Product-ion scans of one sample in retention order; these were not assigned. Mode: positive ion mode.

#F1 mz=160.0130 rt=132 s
M/Z I(rel)
81.9545 166
104.9947 211
105.0731 606
106.9926 183
107.0453 198
115.0567 803
116.0488 526
120.0537 206
122.0678 277
130.0605 233
131.0755 171
132.0811 999
133.0814 355
133.0993 553
134.0672 514
143.0768 540
144.0427 687
144.0585 169
145.1026 220

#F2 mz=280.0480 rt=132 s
M/Z I(rel)
123.0778 39
135.0500 21
150.0786 999
151.0823 62
172.8625 34
201.0467 376
201.8702 21
202.0507 41
213.8929 24
239.0604 29
241.0301 31
241.0754 82
242.0799 52
266.9909 23

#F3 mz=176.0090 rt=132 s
M/Z I(rel)
55.9358 95
72.9879 142
78.9982 192
89.9408 74
96.9615 902
106.9928 363
116.9777 825
117.9824 56
120.0742 277
120.0867 56
128.9514 99
130.0643 383
131.0674 75
133.0504 57
135.0468 242
135.0839 70
137.0482 102
137.0613 73
137.9860 396
137.9984 140
147.1186 106
148.0762 66
157.9994 572
158.0607 999
159.0016 61
162.0968 117
164.0398 65
167.9806 90

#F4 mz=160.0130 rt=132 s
M/Z I(rel)
70.9604 155
81.9344 440
93.0608 156
103.0087 220
105.0719 562
116.1035 746
117.0544 229
118.0357 208
119.0660 379
121.0719 342
123.0071 183
124.9142 180
130.0678 159
131.0546 244
131.0697 403
132.0827 999
133.1031 501
134.0574 181
135.0739 159
136.0600 159
142.0627 562
144.0367 257

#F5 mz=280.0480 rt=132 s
M/Z I(rel)
123.0759 23
150.0775 999
150.1776 28
151.0787 53
179.0308 31
197.8878 30
201.0459 672
202.0484 62
223.8721 24
243.0908 30
251.1647 23
262.0982 22

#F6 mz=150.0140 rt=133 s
M/Z I(rel)
53.9399 282
81.0482 231
94.0403 263
98.0632 205
105.0343 359
107.0901 244
109.0804 186
110.0585 163
121.0506 162
123.0645 999
123.1063 229
124.0368 462
132.0160 193
133.0178 488
133.0463 764
134.0630 652
134.9961 193
135.0571 167
137.0448 423
148.0618 603

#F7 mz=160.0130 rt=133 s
M/Z I(rel)
81.9518 276
84.9574 207
105.0592 697
115.0560 193
123.9741 224
131.0659 618
132.0742 375
132.0875 999
133.0829 395
144.0458 708
145.0719 237
146.0179 171
146.0753 855
148.0712 237

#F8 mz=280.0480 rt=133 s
M/Z I(rel)
94.0450 40
113.9633 34
150.0777 956
151.0822 58
175.9187 40
200.8598 41
201.0460 999
202.0507 124
213.8898 51
219.1113 37
233.9947 40
241.8825 40

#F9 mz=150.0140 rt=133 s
M/Z I(rel)
65.0405 432
88.9826 346
89.9822 173
94.0418 163
95.0492 125
105.0396 134
105.9782 548
110.0600 134
121.0314 121
123.0696 221
126.0572 211
134.0629 150
136.0398 999
138.0514 144
148.0639 508

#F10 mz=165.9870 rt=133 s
M/Z I(rel)
79.8811 121
96.9620 331
109.0572 172
110.0618 130
117.1463 126
122.0630 228
124.9558 212
128.9526 99
137.0969 284
138.0562 999
151.9612 119
153.1807 98
163.8356 156

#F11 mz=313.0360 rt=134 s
M/Z I(rel)
105.0732 155
110.0733 118
122.0733 999
123.0780 458
177.1992 123
179.8880 179
202.8807 181
214.9233 119
218.1055 119
222.0349 155
225.1194 220
227.0562 204
227.0683 139
227.8539 223
228.8763 124
228.9509 123
229.8746 187
233.0400 123
234.8998 143
235.1268 135
247.0986 151
257.1395 179
260.1621 147
273.9726 171
276.0203 183
287.1166 119
295.0532 119
297.0604 167

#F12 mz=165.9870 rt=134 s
M/Z I(rel)
69.0204 580
82.0622 103
83.9324 106
85.9438 87
86.9447 213
88.9820 106
96.9621 622
113.9622 126
124.9525 159
125.0477 242
125.0867 87
125.1183 92
125.9597 106
126.0800 82
126.9530 116
128.0277 145
128.9511 999
129.0199 82
130.0080 135
130.0757 189
137.0586 92
137.1061 111
138.0558 861
139.0638 101
148.0521 140
152.0426 92
152.1060 100
153.0805 150

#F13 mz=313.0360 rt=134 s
M/Z I(rel)
122.0719 999
153.0018 160
157.0465 189
167.0694 257
170.9328 208
174.1055 165
176.9486 388
180.0908 155
192.0934 218
200.8730 228
200.9373 179
206.9083 267
211.0980 175
213.8698 170
230.8837 165
230.9975 165
232.0213 469
232.9167 170
234.8656 228
234.9063 402
246.0056 175
251.0917 271
255.1136 208
257.0310 199
257.1304 397
265.0979 169
274.9246 218
298.1737 225

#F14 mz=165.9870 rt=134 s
M/Z I(rel)
55.9346 57
83.9294 140
84.9416 158
86.0165 132
96.0782 174
96.9620 999
97.9467 53
106.0644 53
108.0427 170
111.0331 53
120.0446 78
122.0736 68
124.9588 300
124.9731 69
126.0097 58
126.9545 196
128.9471 106
128.9561 105
134.1015 49
136.0355 79
138.0500 68
139.0578 200
142.9683 57
148.0688 158
149.0648 113
149.1382 64
150.0608 53
152.0334 125

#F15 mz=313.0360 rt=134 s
M/Z I(rel)
115.0044 183
122.0724 999
123.0728 153
182.0478 103
186.1073 92
188.9056 138
201.0171 164
206.8799 122
213.1012 139
226.9254 105
228.8675 103
230.9136 114
231.0427 197
234.9196 97
242.0651 128
245.9252 111
251.0736 183
255.1635 144
256.1031 150
264.7911 111
269.1175 94
272.9811 100
273.0907 100
274.9369 100
276.0085 116
279.2001 100
281.0497 136
298.0928 150

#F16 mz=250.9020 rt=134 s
M/Z I(rel)
102.9177 186
105.0307 191
105.1212 437
117.1129 748
152.0186 174
160.9583 449
160.9907 281
165.0148 512
166.0065 168
168.9286 255
168.9410 499
170.0077 209
175.1471 191
182.9872 203
187.0560 251
192.9772 479
194.9619 227
202.0739 999
204.9524 742
205.0154 168
209.0374 266
209.9975 311
210.0265 269
210.9843 378
211.0521 807
212.0551 461
212.9977 314
233.9754 214

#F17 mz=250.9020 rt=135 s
M/Z I(rel)
106.9974 285
132.0899 527
139.9819 248
142.8980 223
160.9590 999
164.0360 627
164.0686 261
167.0255 236
169.0070 295
169.9062 279
190.0100 521
192.9874 575
193.0056 565
193.9560 194
194.9062 440
196.0115 316
204.9514 563
205.0149 261
210.9891 520
211.0056 323
211.0553 314
212.0413 633
212.0879 273
213.0263 279
232.0231 260
232.0695 273
234.0010 524
238.9987 217

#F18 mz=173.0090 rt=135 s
M/Z I(rel)
55.0702 91
72.9876 192
78.9980 233
80.9257 126
88.9853 107
106.9942 303
115.0340 198
116.9765 913
123.1534 91
130.0645 999
131.0088 187
131.0576 96
135.0468 109
139.9839 123
145.0719 302
145.0822 252
156.9221 86
158.0034 217
158.0480 137
158.0634 596

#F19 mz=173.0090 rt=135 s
M/Z I(rel)
60.9870 88
72.9879 172
78.9942 62
79.0014 131
103.0165 48
104.9955 182
106.9925 229
113.1227 71
115.0037 45
116.9781 810
130.0656 999
131.0697 69
132.9884 46
135.0357 58
135.0451 122
145.0779 98
145.0873 44
146.0591 65
146.0794 65
148.0768 280
149.0825 126
155.0247 53
155.1248 47
156.1326 71
158.0061 441
158.0594 510
159.0601 49
159.0698 53

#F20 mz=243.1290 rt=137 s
M/Z I(rel)
84.0832 189
87.0482 89
99.0428 82
102.0927 999
105.0740 84
123.1175 348
132.9887 87
137.0710 257
144.1036 298
147.0200 143
155.9802 98
159.0236 139
176.9555 75
181.0987 307
184.0185 118
184.8962 148
186.9137 264
187.0253 110
191.1782 73
200.0561 77
201.0228 118
201.0388 129
202.0631 80
202.1054 82
205.0070 159
224.0478 159
226.0313 166
241.1480 209

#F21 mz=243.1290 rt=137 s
M/Z I(rel)
81.0683 102
87.0451 163
102.0913 999
104.0740 78
123.1157 272
139.0376 131
142.9180 88
143.0258 161
144.1020 237
164.0411 120
165.0722 94
170.9788 84
180.0744 127
181.0991 319
182.9792 92
184.0148 282
184.0822 88
186.0672 90
187.0162 96
188.0262 170
196.0186 100
201.0343 157
203.0113 168
203.0267 251
211.0557 76
226.0702 71
226.0959 90
229.0930 112

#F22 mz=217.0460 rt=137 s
M/Z I(rel)
81.0719 234
92.9054 194
115.0018 345
116.1097 999
117.1086 173
123.1123 190
132.9863 282
133.9285 701
134.9888 178
135.9225 177
141.0135 478
142.9099 190
148.9932 195
159.0283 264
159.1102 201
174.9641 259
174.9961 178
175.0201 184
178.0095 448
178.0740 454
180.0089 178
182.0406 173
183.0648 305
190.1062 305
193.9767 460
200.0157 506
201.0441 190
202.0459 178

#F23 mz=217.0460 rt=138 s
M/Z I(rel)
100.9730 233
101.0127 178
102.0177 231
107.0519 999
112.0422 184
116.1089 740
116.9793 208
117.1143 178
133.9287 969
142.1206 307
147.0483 190
152.0258 159
154.0114 172
158.9173 159
159.9986 221
161.0550 368
170.0379 172
177.9898 739
178.0124 477
178.9621 159
179.9820 190
183.0187 251
198.0509 172
199.0527 202
201.0464 985
202.0453 384
202.0568 173
202.1143 196

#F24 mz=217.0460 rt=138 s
M/Z I(rel)
95.0487 141
96.9564 161
97.0388 182
103.0000 197
116.1084 429
133.9292 378
136.0728 156
137.9906 383
138.9598 182
141.0079 207
142.9042 140
146.0694 267
150.0757 222
156.9675 148
175.0043 999
175.0164 255
176.0699 769
176.0919 472
177.0794 161
177.9205 156
178.0153 197
178.9608 267
179.1142 166
185.0336 212
198.0619 217
198.1885 151
200.1391 141
201.0467 802

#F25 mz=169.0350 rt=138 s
M/Z I(rel)
55.9357 67
58.0058 48
70.0645 221
78.9973 237
86.0187 244
88.9820 359
94.0493 41
96.9627 235
102.0147 53
106.0666 48
113.9671 126
114.9778 49
115.9104 38
118.9885 43
127.0541 50
128.9504 185
129.0066 52
130.0077 999
130.9635 41
141.1019 105
152.0303 38
152.0725 69
157.9500 40
158.1942 57
164.0078 57

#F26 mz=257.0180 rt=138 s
M/Z I(rel)
140.9535 491
144.9202 287
153.0064 598
160.9270 403
168.9497 999
169.0474 369
170.0382 311
173.0549 461
186.0526 295
193.0471 279
197.0192 690
197.0308 985
197.0430 555
198.9567 262
200.0230 262
200.0950 352
201.0308 393
210.9986 295
211.0691 410
216.0521 598
218.9445 311
220.0183 622
222.0897 663
222.9947 385
223.0238 500
228.0748 434
241.1028 303
243.1177 336

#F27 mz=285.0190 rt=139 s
M/Z I(rel)
160.9095 386
169.9422 284
185.0411 191
185.0759 540
185.0838 219
188.9052 410
189.9431 150
192.9087 159
197.0221 183
199.0651 311
204.0391 999
205.9014 193
206.9137 186
219.0468 211
239.0562 214
242.0269 211
242.9851 171
243.0783 201
243.0896 238
245.1044 329
246.9270 171
247.0406 183
248.0075 205
248.0285 157
252.0938 244
268.0839 236
268.9805 368
271.1381 150

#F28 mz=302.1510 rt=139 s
M/Z I(rel)
87.1066 101
102.0928 71
123.1184 74
170.8691 117
172.8671 164
173.8688 149
182.9795 74
195.0729 108
199.0945 92
205.8979 102
217.8589 138
218.9322 92
218.9517 77
233.1227 76
239.0605 147
244.9370 76
249.1494 74
254.9395 79
257.0750 125
264.0508 104
269.0529 169
283.0692 136
285.0699 531
285.1323 76
286.0667 73
287.0656 999
287.1124 91
289.1972 153

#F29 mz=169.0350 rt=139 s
M/Z I(rel)
60.9891 25
70.0660 391
78.9974 294
80.9373 15
86.0196 133
88.9818 305
96.9595 95
96.9665 41
97.0100 45
97.0847 21
97.9663 21
98.0629 30
102.0098 65
102.0173 53
104.0177 24
124.0800 20
126.9527 20
126.9613 16
128.9496 45
130.0080 999
130.0647 31
131.0098 50
131.0215 16
141.1008 190
144.0841 20
152.0349 22
152.0724 95
167.0797 15

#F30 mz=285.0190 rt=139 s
M/Z I(rel)
81.0756 216
111.0463 201
169.0599 335
184.9099 347
188.9069 999
195.1201 201
202.9214 403
205.8994 542
205.9860 313
206.9164 631
213.0810 282
217.0301 319
225.0649 368
229.0663 229
239.0586 575
241.0589 335
242.9825 240
243.9980 235
245.0246 246
245.9279 201
246.0289 218
246.9275 240
252.0928 246
267.0141 212
268.0865 389
268.9636 220
268.9838 362
271.8634 598

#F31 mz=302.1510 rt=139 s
M/Z I(rel)
102.0929 131
123.1130 210
128.8711 164
133.0613 88
150.9791 113
172.8646 201
173.8634 145
211.0616 152
212.2380 129
217.8631 358
218.1077 120
222.8120 141
239.0613 235
243.1520 88
256.9196 138
257.0708 226
258.8792 210
262.0137 108
265.0044 157
269.0550 118
281.1312 286
283.0505 129
283.0915 92
284.1698 108
285.0696 787
287.0471 357
287.0665 999
288.0775 178

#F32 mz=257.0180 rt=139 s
M/Z I(rel)
100.9337 197
109.0523 622
131.0294 161
132.9225 179
132.9452 173
132.9994 572
140.9528 375
145.9330 185
153.0097 191
153.0495 167
155.0270 796
163.0733 203
168.9538 233
171.0231 371
172.0763 149
175.9131 227
196.9525 323
197.0443 281
214.9042 148
215.9733 149
216.0429 417
216.0722 178
219.1081 197
220.0174 503
220.0345 262
220.0668 999
228.9489 144
243.0864 413

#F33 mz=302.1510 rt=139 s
M/Z I(rel)
62.0574 93
102.0945 325
123.1178 99
145.0166 104
172.8504 94
172.8658 195
173.8684 253
174.8741 114
178.9119 130
190.8782 101
199.0566 86
199.0895 145
201.8858 151
211.0703 151
217.8689 251
223.8636 195
239.0600 373
244.9695 145
257.0612 109
257.0765 94
258.9919 186
260.0624 89
260.9337 112
262.0351 92
264.0127 93
269.0544 164
285.0664 999
287.0622 495

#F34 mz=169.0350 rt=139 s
M/Z I(rel)
69.0710 21
70.0667 169
78.9983 235
79.0053 58
86.0187 248
86.0629 44
86.1131 38
87.0189 39
88.9809 303
89.9454 64
89.9870 21
96.0799 34
96.9609 295
97.9612 19
102.0177 41
114.9618 24
119.0881 21
120.0257 31
128.9516 178
129.9505 46
130.0096 999
131.9947 35
141.1009 60
146.9633 27
147.0155 23
148.0200 39
152.0402 21
152.0710 26

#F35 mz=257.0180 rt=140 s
M/Z I(rel)
117.0654 311
132.9391 273
132.9999 999
134.0059 215
135.9028 185
140.9501 197
146.0038 472
157.0100 219
160.9559 263
168.9442 274
169.1904 203
171.0271 748
172.0556 574
174.9645 215
178.9285 251
188.0423 221
199.0220 472
201.9057 556
211.0678 550
215.0459 317
216.0539 377
216.9023 197
217.0392 221
218.0001 221
220.0224 694
238.0373 173
242.1721 245
243.0771 437

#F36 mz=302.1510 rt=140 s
M/Z I(rel)
84.0778 223
102.0909 985
123.1172 805
128.8765 174
129.8770 167
172.8668 160
173.8686 999
177.0463 141
184.8587 135
195.0726 361
204.9471 335
207.1148 184
210.0172 151
217.8544 196
219.0234 173
223.8627 221
223.8793 123
225.1470 197
227.0851 131
235.8665 144
238.9111 125
239.0577 345
239.1726 135
264.9807 164
266.9979 174
285.0629 766
286.0688 322
287.0638 388

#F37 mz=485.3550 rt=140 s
M/Z I(rel)
51.0149 51
61.9888 46
81.0744 37
102.0912 67
109.8808 34
120.0537 29
127.1098 84
156.0330 34
160.9845 32
163.9366 49
189.8422 30
202.0572 34
232.2282 39
246.7392 51
254.7565 118
262.7371 40
302.1983 118
315.8423 37
350.3468 29
357.3504 32
392.3199 62
402.7029 30
427.8299 29
445.1440 56
446.8595 37
467.0027 41
481.7546 46
485.3579 999

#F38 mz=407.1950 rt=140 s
M/Z I(rel)
166.0692 118
228.1992 40
234.0226 89
242.0589 45
255.1207 56
261.8445 51
271.1099 39
271.9612 110
281.2037 69
292.9223 63
299.1964 66
303.1856 56
307.1304 302
308.1265 37
320.8870 44
320.9575 93
325.1983 65
327.2126 542
328.2180 73
345.2047 84
345.2289 66
346.0675 36
350.8728 37
351.2164 47
365.0731 34
368.2391 999
369.2359 166
370.2394 62

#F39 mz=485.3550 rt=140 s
M/Z I(rel)
102.0930 105
184.1682 33
199.0097 32
199.0200 20
200.0219 62
217.0226 50
282.2159 20
302.2056 71
309.9828 32
318.9452 22
326.9778 31
356.0238 26
357.8680 23
362.3856 24
373.8686 21
380.2658 19
385.8034 48
386.2643 27
415.0488 19
419.4549 21
425.1428 32
425.2839 22
427.9992 27
429.0027 38
439.2893 35
443.2014 68
451.2675 21
485.3616 999

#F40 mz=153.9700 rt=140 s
M/Z I(rel)
82.0738 86
111.9642 82
112.0207 594
112.0320 110
113.0322 999
113.9646 647
124.0283 91
126.0328 109
129.0664 71
130.0628 246
136.0189 207
137.0052 127
139.9830 192
140.0177 87
141.0689 201
146.9893 141
152.0615 82

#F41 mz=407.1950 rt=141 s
M/Z I(rel)
142.0497 64
150.1423 93
166.0773 66
184.1711 83
188.0319 52
241.1008 47
255.1127 70
262.9876 65
281.2023 179
297.1570 176
307.1328 121
322.9336 51
325.1994 128
327.2080 999
328.2125 158
337.2003 56
345.2237 179
346.2400 51
348.8790 65
351.2144 86
352.0633 58
365.2081 52
368.2377 927
369.1091 47
369.2221 212
369.2412 269
369.2848 50
387.2462 58

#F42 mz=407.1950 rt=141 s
M/Z I(rel)
149.0268 57
166.0709 77
241.0993 129
281.2060 92
292.0667 148
293.0635 70
303.1962 98
304.9439 46
307.1414 56
319.9082 59
324.8962 212
325.1478 90
325.1799 48
325.2005 73
327.2151 944
328.2031 56
328.2221 197
345.2092 74
345.2247 118
348.1829 53
350.8822 120
350.9666 48
351.2143 137
368.2365 999
369.2319 147
369.2507 182
370.2660 61
386.2519 89

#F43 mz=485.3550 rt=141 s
M/Z I(rel)
80.9424 41
102.0907 154
128.1055 50
212.9389 39
217.0295 43
234.9725 22
254.9455 22
292.9209 22
302.1930 160
304.2010 22
309.1374 25
320.1050 24
329.3647 24
360.8900 27
365.4316 27
366.9712 40
379.8345 27
384.4344 30
394.8782 29
403.2384 40
404.1555 33
406.9406 29
421.1531 42
422.2489 25
433.8594 34
446.1447 24
451.2511 25
485.3540 999

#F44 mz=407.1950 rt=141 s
M/Z I(rel)
166.0713 41
183.9262 31
194.0435 55
239.1663 31
239.2305 53
255.1182 33
279.1904 34
281.2087 59
285.1552 31
291.3598 33
294.9012 37
302.0645 34
320.8853 31
320.9501 52
324.0615 35
325.1898 67
325.2043 216
327.2115 732
328.1858 42
328.2142 109
337.1692 38
345.2246 33
351.2133 61
351.9989 30
368.2367 999
369.2350 272
391.0615 32
393.0854 39

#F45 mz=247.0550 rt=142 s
M/Z I(rel)
78.9957 74
134.0600 77
136.0631 169
143.0286 112
144.9169 217
152.0665 107
159.0218 87
160.9641 54
177.1645 58
187.0212 79
188.9064 999
189.1622 62
189.9008 75
190.9120 56
191.0152 54
203.1777 55
204.9513 63
206.9179 519
207.9180 55
208.0245 124
217.0951 106
224.9243 59
229.0664 108
229.0989 771
229.9249 64
230.0980 216
231.0128 59
231.1182 71

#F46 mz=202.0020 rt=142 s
M/Z I(rel)
97.9691 48
107.0849 47
120.9791 59
122.0192 42
131.0620 82
132.0650 82
140.9828 45
143.0741 67
145.0473 43
146.9609 60
146.9709 45
159.9898 45
160.0735 56
160.9855 88
161.0337 53
164.0293 58
164.9754 127
173.0588 674
173.0765 106
174.0673 999
175.0659 190

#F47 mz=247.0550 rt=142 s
M/Z I(rel)
85.0535 60
99.0437 50
100.9305 98
116.9569 49
134.0577 52
136.0623 72
143.0279 86
144.9149 113
161.9185 100
168.8859 48
183.0212 55
186.0568 49
187.0201 327
187.9085 75
188.9082 986
201.0995 70
204.9514 64
205.0273 87
206.9152 313
208.0121 92
212.0901 49
224.9244 70
229.1002 999
230.9922 56
231.0081 243
232.0121 88
232.0758 50
232.1297 165

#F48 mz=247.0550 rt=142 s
M/Z I(rel)
136.0612 325
137.0652 137
143.0319 160
143.9202 76
144.9169 147
150.9228 62
152.0680 67
161.0974 206
172.0101 101
187.0183 99
187.9969 78
188.9073 999
193.0243 71
201.0415 86
201.1053 91
203.0377 71
205.0154 119
205.1304 147
206.9163 453
207.0345 78
207.9751 147
215.1869 67
229.0269 71
229.0949 482
229.1046 237
229.9342 157
230.1032 75
231.0504 73

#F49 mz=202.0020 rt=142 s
M/Z I(rel)
96.9619 63
104.9899 73
104.9981 60
113.0297 36
114.9992 44
131.0580 53
132.9877 43
140.9527 70
141.0526 61
143.0217 96
143.0637 55
146.9686 61
158.0454 43
160.0754 38
160.9859 89
161.0443 39
161.9968 46
162.0720 34
162.9958 48
168.0200 34
169.0660 34
173.0589 292
174.0673 999
175.0612 61
176.0721 166
184.0496 34
186.0330 34
188.0506 36

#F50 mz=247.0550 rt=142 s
M/Z I(rel)
97.0655 77
119.0320 46
125.0517 46
136.0583 176
136.0676 112
143.0308 57
144.9137 129
159.0266 100
160.9120 53
160.9613 164
163.0009 86
168.9480 81
173.9215 80
177.0625 90
187.0200 277
188.9051 999
189.9032 80
204.9185 49
205.0164 72
205.0501 61
206.9151 870
211.0830 62
219.0432 42
227.0489 44
228.9244 57
229.0945 217
230.0973 42
231.0147 48

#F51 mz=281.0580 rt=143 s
M/Z I(rel)
81.0475 47
81.0659 81
119.0291 39
122.0727 298
123.0791 999
157.8731 39
165.0675 50
165.0781 288
173.7979 59
175.9215 69
176.1907 46
179.1742 39
184.9457 44
197.9059 129
199.0209 48
201.0445 58
202.0525 177
213.8797 73
213.8914 63
214.9227 42
218.9832 37
232.7459 48
236.1217 53
239.0869 49
242.8879 59
243.0789 197
251.0937 90
267.0025 39

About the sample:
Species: Lecanicillium psalliotae
Instrument: Xevo TQ MS
Sample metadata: medium: brown rice; strain: H35
Dataset: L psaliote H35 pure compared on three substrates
